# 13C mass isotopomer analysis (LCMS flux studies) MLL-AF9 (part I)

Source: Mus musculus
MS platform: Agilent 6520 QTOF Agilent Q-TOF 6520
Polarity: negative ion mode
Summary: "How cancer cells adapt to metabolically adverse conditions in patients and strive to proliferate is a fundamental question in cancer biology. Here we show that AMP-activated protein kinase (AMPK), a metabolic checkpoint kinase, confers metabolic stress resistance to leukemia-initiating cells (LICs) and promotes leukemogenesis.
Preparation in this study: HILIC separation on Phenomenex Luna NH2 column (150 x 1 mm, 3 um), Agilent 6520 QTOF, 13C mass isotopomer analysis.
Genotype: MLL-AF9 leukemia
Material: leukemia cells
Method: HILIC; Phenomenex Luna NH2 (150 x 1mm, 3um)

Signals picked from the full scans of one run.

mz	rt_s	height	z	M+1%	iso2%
809.518	480	1.5e4	-	-	-
863.556	481	1.6e4	-	-	-
782.501	483	1.2e4	-	-	-
754.534	486	7.7e3	-	-	-
578.498	488	6.8e3	1	49	68
659.548	489	8.0e3	-	-	-
888.589	490	1.3e4	-	-	-
802.571	490	1.3e4	1	53	-
752.538	491	1.5e4	1	48	-
572.481	493	4.2e5	1	37	39
775.548	493	3.7e4	1	54	19
367.243	493	7.6e3	-	-	-
676.458	493	7.3e3	1	57	60
576.487	495	1.7e4	-	-	-
118.050	496	2.4e4	-	-	-
732.481	496	2.3e4	1	43	-
784.512	496	1.0e4	1	48	18
758.497	497	3.3e4	1	46	-
959.567	497	1.1e4	1	56	39
300.038	498	1.2e5	-	-	-
983.569	498	1.4e4	1	60	53
301.038	498	1.2e4	-	-	-
933.552	498	9.1e3	1	56	43
302.037	499	8.0e3	-	-	-
216.067	500	1.6e4	1	21	25
223.017	503	1.2e4	1	18	-
298.989	503	1.1e4	-	-	-
221.011	504	2.5e4	1	15	-
186.044	511	1.5e4	-	-	-
187.041	514	6.3e4	-	-	-
189.047	514	3.0e4	-	-	-
188.048	514	1.3e4	-	-	-
524.298	530	5.1e4	1	27	6
145.061	531	8.1e5	1	6	1
127.050	531	7.1e4	-	-	-
109.040	534	7.0e3	1	10	-
203.020	535	1.2e4	1	10	-
739.513	536	6.7e3	-	-	-
218.102	544	3.1e4	1	13	-
834.529	550	2.0e4	-	-	-
